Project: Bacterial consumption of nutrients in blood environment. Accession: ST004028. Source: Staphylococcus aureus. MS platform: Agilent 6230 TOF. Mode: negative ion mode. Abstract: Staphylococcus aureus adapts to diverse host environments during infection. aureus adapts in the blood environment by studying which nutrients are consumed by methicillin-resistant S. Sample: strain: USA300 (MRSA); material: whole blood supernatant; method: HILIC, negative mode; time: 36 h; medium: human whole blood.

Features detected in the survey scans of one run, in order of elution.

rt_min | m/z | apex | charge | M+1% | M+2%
1.45 | 596.884 | 1.4e4 | - | - | -
1.45 | 408.996 | 1.4e4 | - | - | -
1.45 | 420.999 | 1.4e4 | - | - | -
1.45 | 434.863 | 1.4e4 | - | - | -
1.45 | 130.956 | 1.2e4 | - | - | -
1.47 | 70.946 | 3.4e4 | - | - | -
1.47 | 798.845 | 2.8e4 | - | - | -
1.47 | 129.019 | 2.7e4 | - | - | -
1.47 | 700.869 | 2.7e4 | - | - | -
1.47 | 238.980 | 2.6e4 | - | - | -
1.47 | 72.943 | 2.4e4 | - | - | -
1.47 | 136.945 | 2.3e4 | - | - | -
1.47 | 114.934 | 2.2e4 | - | - | -
1.47 | 212.914 | 2.1e4 | - | - | -
1.47 | 177.038 | 1.5e4 | - | - | -
1.47 | 85.028 | 1.3e4 | - | - | -
1.48 | 619.287 | 3.3e4 | - | - | -
1.48 | 479.187 | 2.9e4 | - | - | -
1.48 | 323.010 | 2.6e4 | - | - | -
1.48 | 493.208 | 2.1e4 | - | - | -
1.48 | 182.027 | 1.6e4 | - | - | -
1.48 | 235.035 | 1.4e4 | - | - | -
1.48 | 212.016 | 1.3e4 | - | - | -
1.48 | 207.009 | 1.2e4 | - | - | -
1.50 | 599.319 | 2.5e4 | - | - | -
1.50 | 601.054 | 2.2e4 | - | - | -
1.50 | 284.985 | 2.2e4 | - | - | -
1.50 | 459.948 | 1.8e4 | - | - | -
1.50 | 748.939 | 1.5e4 | - | - | -
1.50 | 1055.896 | 1.0e4 | - | - | -
1.50 | 713.157 | 9.5e3 | - | - | -
1.50 | 846.917 | 9.3e3 | - | - | -
1.50 | 489.119 | 7.8e3 | - | - | -
1.52 | 308.989 | 3.5e4 | - | - | -
1.52 | 131.069 | 1.9e4 | - | - | -
1.52 | 531.003 | 1.8e4 | - | - | -
1.52 | 453.032 | 1.6e4 | - | - | -
1.52 | 643.103 | 1.5e4 | - | - | -
1.52 | 549.076 | 1.1e4 | - | - | -
1.52 | 700.172 | 1.0e4 | - | - | -
1.53 | 229.044 | 3.2e4 | - | - | -
1.53 | 558.930 | 2.4e4 | - | - | -
1.53 | 680.858 | 1.6e4 | - | - | -
1.53 | 486.912 | 1.5e4 | - | - | -
1.53 | 494.097 | 1.3e4 | - | - | -
1.53 | 149.023 | 6.9e3 | - | - | -
1.55 | 479.022 | 3.1e4 | - | - | -
1.55 | 195.948 | 1.6e4 | - | - | -
1.55 | 576.998 | 1.6e4 | - | - | -
1.55 | 381.045 | 1.6e4 | - | - | -
1.55 | 524.103 | 1.4e4 | - | - | -
1.55 | 456.102 | 7.4e3 | - | - | -
1.55 | 92.006 | 7.3e3 | - | - | -
1.57 | 117.054 | 2.8e4 | - | - | -
1.57 | 586.853 | 2.3e4 | - | - | -
1.57 | 621.228 | 9.9e3 | - | - | -
1.57 | 62.964 | 9.6e3 | - | - | -
1.57 | 719.205 | 9.2e3 | - | - | -
1.58 | 1115.949 | 2.3e4 | 1 | 29 | -
1.58 | 608.835 | 1.8e4 | - | - | -
1.58 | 632.787 | 1.3e4 | - | - | -
1.58 | 110.980 | 7.9e3 | - | - | -
1.60 | 526.832 | 2.8e4 | - | - | -
1.60 | 555.211 | 2.8e4 | - | - | -
1.60 | 392.904 | 2.6e4 | - | - | -
1.60 | 653.189 | 2.6e4 | - | - | -
1.60 | 571.129 | 2.2e4 | - | - | -
1.60 | 503.974 | 1.4e4 | - | - | -
1.60 | 525.956 | 9.2e3 | - | - | -
1.60 | 405.999 | 8.9e3 | - | - | -
1.60 | 747.128 | 8.9e3 | - | - | -
1.60 | 623.932 | 8.3e3 | - | - | -
1.60 | 664.249 | 8.2e3 | - | - | -
1.60 | 869.061 | 7.4e3 | - | - | -
1.60 | 496.863 | 7.3e3 | - | - | -
1.60 | 217.028 | 7.3e3 | - | - | -
1.60 | 418.861 | 7.0e3 | - | - | -
1.60 | 872.308 | 6.5e3 | - | - | -
1.62 | 867.086 | 3.1e4 | 1 | 28 | -
1.62 | 550.084 | 2.5e4 | - | - | -
1.62 | 233.948 | 1.8e4 | - | - | -
1.62 | 521.144 | 1.8e4 | - | - | -
1.62 | 236.947 | 1.3e4 | - | - | -
1.62 | 671.133 | 1.1e4 | - | - | -
1.62 | 965.062 | 1.1e4 | - | - | -
1.62 | 535.151 | 8.7e3 | - | - | -
1.63 | 220.950 | 1.4e4 | - | - | -
1.63 | 768.018 | 9.4e3 | - | - | -
1.65 | 308.999 | 2.4e4 | - | - | -
1.65 | 231.968 | 2.1e4 | - | - | -
1.65 | 987.047 | 1.0e4 | - | - | -
1.65 | 670.041 | 8.6e3 | - | - | -
1.65 | 1085.025 | 8.2e3 | - | - | -
1.65 | 654.195 | 7.9e3 | - | - | -
1.67 | 413.099 | 1.8e4 | - | - | -
1.67 | 650.228 | 1.7e4 | - | - | -
1.67 | 443.082 | 1.3e4 | - | - | -
1.67 | 629.190 | 1.3e4 | - | - | -
1.67 | 364.051 | 1.2e4 | - | - | -
1.67 | 860.180 | 1.1e4 | - | - | -
1.67 | 71.013 | 8.6e3 | - | - | -
1.67 | 556.214 | 7.6e3 | - | - | -
1.67 | 596.263 | 7.1e3 | - | - | -
1.68 | 362.031 | 2.9e4 | - | - | -
1.68 | 546.279 | 2.1e4 | - | - | -
1.68 | 89.022 | 1.4e4 | - | - | -
1.68 | 296.987 | 1.0e4 | - | - | -
1.68 | 860.481 | 7.9e3 | - | - | -
1.70 | 298.023 | 3.6e4 | - | - | -
1.70 | 354.886 | 3.5e4 | - | - | -
1.70 | 263.018 | 3.5e4 | - | - | -
1.70 | 622.273 | 2.9e4 | 1 | 36 | -
1.70 | 296.005 | 2.5e4 | - | - | -
1.70 | 524.296 | 2.2e4 | - | - | -
1.70 | 489.958 | 2.2e4 | - | - | -
1.70 | 459.205 | 2.2e4 | - | - | -
1.70 | 314.057 | 1.9e4 | - | - | -
1.70 | 609.917 | 1.7e4 | - | - | -
1.70 | 391.982 | 1.7e4 | - | - | -
1.70 | 388.064 | 1.6e4 | - | - | -
1.70 | 327.090 | 1.4e4 | - | - | -
1.70 | 454.124 | 1.3e4 | - | - | -
1.70 | 556.794 | 1.2e4 | - | - | -
1.70 | 252.016 | 1.2e4 | - | - | -
1.70 | 838.196 | 1.2e4 | - | - | -
1.70 | 624.196 | 1.2e4 | - | - | -
1.70 | 862.500 | 1.1e4 | - | - | -
1.70 | 646.262 | 1.1e4 | - | - | -
1.70 | 454.194 | 1.1e4 | - | - | -
1.70 | 413.962 | 1.0e4 | - | - | -
1.70 | 508.896 | 1.0e4 | - | - | -
1.70 | 438.033 | 9.1e3 | - | - | -
1.70 | 117.018 | 8.8e3 | - | - | -
1.70 | 465.178 | 8.6e3 | - | - | -
1.70 | 368.083 | 7.8e3 | - | - | -
1.70 | 611.874 | 7.2e3 | - | - | -
1.72 | 261.033 | 3.7e4 | - | - | -
1.72 | 161.043 | 3.6e4 | - | - | -
1.72 | 157.023 | 3.6e4 | - | - | -
1.72 | 226.054 | 3.6e4 | - | - | -
1.72 | 378.854 | 3.3e4 | - | - | -
1.72 | 414.855 | 3.1e4 | - | - | -
1.72 | 208.957 | 3.1e4 | - | - | -
1.72 | 325.011 | 3.1e4 | - | - | -
1.72 | 320.062 | 3.0e4 | - | - | -
1.72 | 511.940 | 2.8e4 | - | - | -
1.72 | 306.937 | 2.8e4 | - | - | -
1.72 | 403.058 | 2.6e4 | 1 | 24 | -
1.72 | 174.947 | 2.6e4 | - | - | -
1.72 | 274.919 | 2.5e4 | - | - | -
1.72 | 163.031 | 2.2e4 | - | - | -
1.72 | 396.855 | 2.1e4 | - | - | -
1.72 | 354.125 | 1.9e4 | - | - | -
1.72 | 836.481 | 1.8e4 | - | - | -
1.72 | 198.024 | 1.7e4 | - | - | -
1.72 | 262.040 | 1.5e4 | - | - | -
1.72 | 380.853 | 1.5e4 | - | - | -
1.72 | 159.020 | 1.4e4 | - | - | -
1.72 | 498.289 | 1.4e4 | - | - | -
1.72 | 332.954 | 1.4e4 | - | - | -
1.72 | 537.214 | 1.3e4 | - | - | -
1.72 | 398.099 | 1.3e4 | - | - | -
1.72 | 831.122 | 1.2e4 | - | - | -
1.72 | 618.246 | 1.2e4 | - | - | -
1.72 | 820.487 | 1.1e4 | - | - | -
1.72 | 326.035 | 1.1e4 | - | - | -
1.72 | 416.123 | 1.1e4 | - | - | -
1.72 | 458.822 | 1.1e4 | - | - | -
1.72 | 394.854 | 1.0e4 | - | - | -
1.72 | 340.054 | 1.0e4 | - | - | -
1.72 | 530.109 | 1.0e4 | - | - | -
1.72 | 873.185 | 8.5e3 | - | - | -
1.72 | 243.054 | 8.4e3 | - | - | -
1.72 | 534.807 | 8.3e3 | - | - | -
1.72 | 846.502 | 7.5e3 | - | - | -
1.72 | 590.241 | 7.4e3 | - | - | -
1.73 | 286.031 | 3.0e4 | - | - | -
1.73 | 188.052 | 2.6e4 | - | - | -
1.73 | 316.893 | 2.5e4 | - | - | -
1.73 | 298.887 | 1.8e4 | - | - | -
1.73 | 384.080 | 1.8e4 | - | - | -
1.73 | 312.946 | 1.7e4 | - | - | -
1.73 | 655.252 | 1.6e4 | - | - | -
1.73 | 451.186 | 1.5e4 | - | - | -
1.73 | 951.081 | 1.4e4 | - | - | -
1.73 | 59.014 | 1.4e4 | - | - | -
1.73 | 88.987 | 1.4e4 | - | - | -
1.73 | 80.916 | 1.2e4 | - | - | -
1.73 | 413.967 | 1.2e4 | - | - | -
1.73 | 350.968 | 1.1e4 | - | - | -
1.73 | 190.032 | 1.0e4 | - | - | -
1.73 | 362.857 | 1.0e4 | - | - | -
1.73 | 318.079 | 9.5e3 | - | - | -
1.73 | 575.173 | 9.2e3 | - | - | -
1.73 | 472.180 | 8.7e3 | - | - | -
1.73 | 576.224 | 8.5e3 | - | - | -
1.73 | 1038.002 | 8.3e3 | - | - | -
1.73 | 838.497 | 8.2e3 | - | - | -
1.75 | 507.122 | 2.5e4 | - | - | -
1.75 | 573.172 | 2.3e4 | - | - | -
1.75 | 354.065 | 2.2e4 | - | - | -
1.75 | 324.021 | 2.1e4 | - | - | -
1.75 | 213.011 | 1.8e4 | - | - | -
1.75 | 853.103 | 1.7e4 | - | - | -
1.75 | 238.978 | 1.6e4 | - | - | -
1.75 | 541.161 | 1.5e4 | - | - | -
1.75 | 393.095 | 1.4e4 | - | - | -
1.75 | 359.040 | 1.3e4 | - | - | -
1.75 | 300.888 | 1.2e4 | - | - | -
1.75 | 190.028 | 1.0e4 | - | - | -
1.75 | 729.228 | 9.9e3 | - | - | -
1.75 | 482.062 | 9.8e3 | - | - | -
1.75 | 729.871 | 9.1e3 | - | - | -
1.75 | 508.183 | 8.0e3 | - | - | -
1.77 | 187.023 | 3.6e4 | - | - | -
1.77 | 150.022 | 3.2e4 | - | - | -
1.77 | 467.159 | 3.1e4 | - | - | -
1.77 | 528.262 | 2.9e4 | 1 | 39 | -
1.77 | 735.336 | 2.8e4 | 1 | 53 | -
1.77 | 486.211 | 2.2e4 | - | - | -
1.77 | 507.203 | 2.1e4 | - | - | -
1.77 | 248.024 | 1.9e4 | - | - | -
1.77 | 749.351 | 1.8e4 | 1 | 45 | -
1.77 | 330.955 | 1.7e4 | - | - | -
1.77 | 414.088 | 1.7e4 | - | - | -
1.77 | 361.018 | 1.6e4 | - | - | -
1.77 | 85.028 | 1.6e4 | - | - | -
1.77 | 268.991 | 1.5e4 | - | - | -
1.77 | 516.240 | 1.4e4 | - | - | -
1.77 | 78.918 | 1.3e4 | - | - | -
1.77 | 421.142 | 1.3e4 | - | - | -
1.77 | 542.269 | 1.2e4 | - | - | -
1.77 | 498.281 | 1.1e4 | - | - | -
1.77 | 334.068 | 1.1e4 | - | - | -
1.77 | 410.921 | 1.1e4 | - | - | -
1.77 | 204.037 | 1.0e4 | - | - | -
1.77 | 849.369 | 8.1e3 | - | - | -
1.77 | 415.086 | 7.6e3 | - | - | -
1.77 | 287.024 | 7.3e3 | - | - | -
1.78 | 500.231 | 3.2e4 | - | - | -
1.78 | 87.007 | 2.7e4 | - | - | -
1.78 | 129.019 | 2.7e4 | - | - | -
1.78 | 461.192 | 2.6e4 | - | - | -
1.78 | 217.014 | 2.4e4 | - | - | -
1.78 | 346.002 | 2.4e4 | - | - | -
1.78 | 721.321 | 2.2e4 | 1 | 51 | -
1.78 | 310.005 | 2.1e4 | - | - | -
1.78 | 521.135 | 2.1e4 | - | - | -
1.78 | 495.186 | 2.0e4 | - | - | -
1.78 | 501.224 | 1.9e4 | - | - | -
1.78 | 229.041 | 1.8e4 | - | - | -
1.78 | 501.145 | 1.7e4 | - | - | -
1.78 | 407.135 | 1.7e4 | - | - | -
1.78 | 412.142 | 1.6e4 | - | - | -
1.78 | 505.220 | 1.6e4 | - | - | -
1.78 | 291.022 | 1.5e4 | - | - | -
1.78 | 140.991 | 1.5e4 | - | - | -
1.78 | 479.171 | 1.4e4 | - | - | -
1.78 | 311.004 | 1.2e4 | - | - | -
1.78 | 337.049 | 1.1e4 | - | - | -
1.78 | 707.306 | 1.1e4 | - | - | -
1.78 | 826.771 | 9.8e3 | - | - | -
1.78 | 763.364 | 8.4e3 | - | - | -
1.78 | 1158.991 | 8.3e3 | - | - | -
1.78 | 406.997 | 7.5e3 | - | - | -
1.78 | 488.208 | 7.2e3 | - | - | -
1.78 | 532.227 | 6.9e3 | - | - | -
1.80 | 475.208 | 2.8e4 | - | - | -
1.80 | 122.974 | 2.3e4 | - | - | -
1.80 | 322.003 | 2.1e4 | - | - | -
1.80 | 363.121 | 2.0e4 | - | - | -
1.80 | 481.171 | 2.0e4 | - | - | -
1.80 | 192.955 | 1.9e4 | - | - | -
1.80 | 296.988 | 1.6e4 | - | - | -
1.80 | 473.119 | 1.3e4 | - | - | -
1.80 | 379.055 | 1.1e4 | - | - | -
1.80 | 621.165 | 1.0e4 | - | - | -
1.80 | 469.124 | 9.8e3 | - | - | -
1.80 | 475.107 | 9.8e3 | - | - | -
1.80 | 171.059 | 9.1e3 | - | - | -
1.80 | 509.199 | 8.8e3 | - | - | -
1.82 | 503.199 | 3.4e4 | - | - | -
1.82 | 489.193 | 3.3e4 | 1 | 31 | -
1.82 | 517.215 | 3.1e4 | 1 | 27 | 44
1.82 | 530.270 | 2.3e4 | - | - | -
1.82 | 521.211 | 2.2e4 | - | - | -
1.82 | 234.028 | 2.0e4 | - | - | -
1.82 | 523.188 | 1.8e4 | - | - | -
1.82 | 533.220 | 1.3e4 | - | - | -
1.82 | 351.067 | 1.1e4 | - | - | -
1.82 | 409.002 | 9.7e3 | - | - | -
1.82 | 130.994 | 9.1e3 | - | - | -
1.82 | 259.950 | 8.5e3 | - | - | -
1.83 | 231.958 | 3.3e4 | - | - | -
1.83 | 592.236 | 2.8e4 | 1 | 41 | -
1.83 | 487.129 | 2.2e4 | 1 | 36 | -
1.83 | 535.215 | 1.7e4 | - | - | -
1.83 | 220.955 | 1.6e4 | - | - | -
1.83 | 183.919 | 1.6e4 | - | - | -
1.83 | 771.500 | 1.5e4 | 1 | 53 | -
1.83 | 646.791 | 1.5e4 | - | - | -
1.83 | 317.016 | 1.3e4 | - | - | -
1.83 | 504.184 | 1.3e4 | - | - | -
1.83 | 477.224 | 1.3e4 | - | - | -
1.83 | 255.986 | 1.1e4 | - | - | -
1.83 | 327.011 | 1.1e4 | - | - | -
1.83 | 321.038 | 1.1e4 | - | - | -
1.83 | 690.217 | 9.4e3 | - | - | -
1.83 | 549.235 | 9.4e3 | - | - | -
1.83 | 373.061 | 9.0e3 | - | - | -
1.83 | 446.096 | 8.7e3 | - | - | -
1.83 | 180.837 | 8.7e3 | - | - | -
1.83 | 284.043 | 8.0e3 | - | - | -
1.83 | 137.971 | 7.3e3 | - | - | -
1.85 | 252.908 | 1.6e4 | - | - | -
1.85 | 265.144 | 1.3e4 | - | - | -
1.85 | 785.516 | 1.2e4 | 1 | 67 | -
1.85 | 176.841 | 1.2e4 | - | - | -
1.85 | 223.039 | 1.1e4 | - | - | -
1.85 | 251.054 | 8.6e3 | - | - | -
1.85 | 232.036 | 7.2e3 | - | - | -
1.85 | 111.887 | 6.7e3 | - | - | -
1.87 | 199.803 | 2.8e4 | - | - | -
1.87 | 447.203 | 2.7e4 | - | - | -
1.87 | 154.963 | 2.0e4 | - | - | -
1.87 | 161.968 | 1.9e4 | - | - | -
1.87 | 178.840 | 1.9e4 | - | - | -
1.87 | 485.148 | 1.8e4 | - | - | -
1.87 | 591.148 | 1.8e4 | - | - | -
1.87 | 94.980 | 1.5e4 | - | - | -
1.87 | 1056.968 | 1.5e4 | - | - | -
1.87 | 635.058 | 1.3e4 | - | - | -
1.87 | 265.996 | 1.2e4 | - | - | -
1.87 | 711.105 | 1.1e4 | - | - | -
1.87 | 372.062 | 9.4e3 | - | - | -
1.87 | 360.046 | 9.0e3 | - | - | -
1.87 | 172.841 | 7.8e3 | - | - | -
1.87 | 1027.003 | 7.6e3 | - | - | -
1.87 | 116.959 | 7.2e3 | - | - | -
1.87 | 201.800 | 6.9e3 | - | - | -
1.88 | 133.951 | 3.6e4 | - | - | -
1.88 | 848.751 | 2.0e4 | - | - | -
1.88 | 94.924 | 1.5e4 | - | - | -
1.88 | 174.018 | 1.3e4 | - | - | -
1.88 | 160.965 | 1.3e4 | - | - | -
1.88 | 469.132 | 1.1e4 | - | - | -
1.88 | 679.806 | 1.1e4 | - | - | -
1.88 | 809.080 | 1.0e4 | - | - | -
1.88 | 946.729 | 9.9e3 | - | - | -
1.88 | 221.951 | 9.6e3 | - | - | -
1.88 | 174.837 | 7.6e3 | - | - | -
1.88 | 176.041 | 7.6e3 | - | - | -
1.88 | 701.045 | 7.0e3 | - | - | -
1.90 | 161.006 | 1.4e4 | - | - | -
1.90 | 381.086 | 1.2e4 | - | - | -
1.90 | 619.825 | 9.5e3 | - | - | -
1.90 | 296.034 | 7.6e3 | - | - | -
1.90 | 649.256 | 7.2e3 | - | - | -
1.90 | 929.042 | 6.9e3 | - | - | -
1.90 | 151.036 | 6.7e3 | - | - | -
1.90 | 777.784 | 6.5e3 | - | - | -
1.92 | 154.926 | 2.8e4 | - | - | -
1.92 | 157.009 | 1.7e4 | - | - | -
1.92 | 202.089 | 1.7e4 | - | - | -
1.92 | 163.036 | 1.3e4 | - | - | -
1.92 | 959.981 | 1.2e4 | - | - | -
1.92 | 156.924 | 1.0e4 | - | - | -
1.92 | 504.156 | 9.2e3 | - | - | -
1.92 | 204.033 | 8.5e3 | - | - | -
1.92 | 199.974 | 8.3e3 | - | - | -
1.92 | 788.768 | 8.0e3 | - | - | -
1.92 | 198.928 | 7.8e3 | - | - | -
1.92 | 337.045 | 6.9e3 | - | - | -
1.93 | 226.015 | 3.1e4 | - | - | -
1.93 | 750.775 | 3.1e4 | - | - | -
1.93 | 200.096 | 2.3e4 | - | - | -
1.93 | 144.033 | 2.0e4 | - | - | -
1.93 | 92.927 | 1.8e4 | - | - | -
1.93 | 668.807 | 1.5e4 | - | - | -
1.93 | 320.069 | 1.2e4 | - | - | -
1.93 | 221.954 | 1.0e4 | - | - | -
1.93 | 453.136 | 9.9e3 | - | - | -
1.93 | 548.814 | 9.9e3 | - | - | -
1.93 | 342.050 | 9.1e3 | - | - | -
1.93 | 766.760 | 8.0e3 | - | - | -
1.93 | 587.263 | 7.3e3 | - | - | -
1.93 | 864.727 | 6.9e3 | - | - | -
1.93 | 203.047 | 6.3e3 | - | - | -
1.95 | 434.863 | 3.7e4 | - | - | -
1.95 | 136.888 | 2.7e4 | - | - | -
1.95 | 454.123 | 2.2e4 | - | - | -
1.95 | 554.822 | 2.0e4 | - | - | -
1.95 | 160.058 | 2.0e4 | - | - | -
1.95 | 146.034 | 1.8e4 | - | - | -
1.95 | 376.160 | 1.5e4 | - | - | -
1.95 | 248.030 | 1.5e4 | - | - | -
1.95 | 438.170 | 1.4e4 | - | - | -
1.95 | 486.108 | 1.1e4 | - | - | -
1.95 | 70.946 | 1.0e4 | - | - | -
1.95 | 72.993 | 9.6e3 | - | - | -
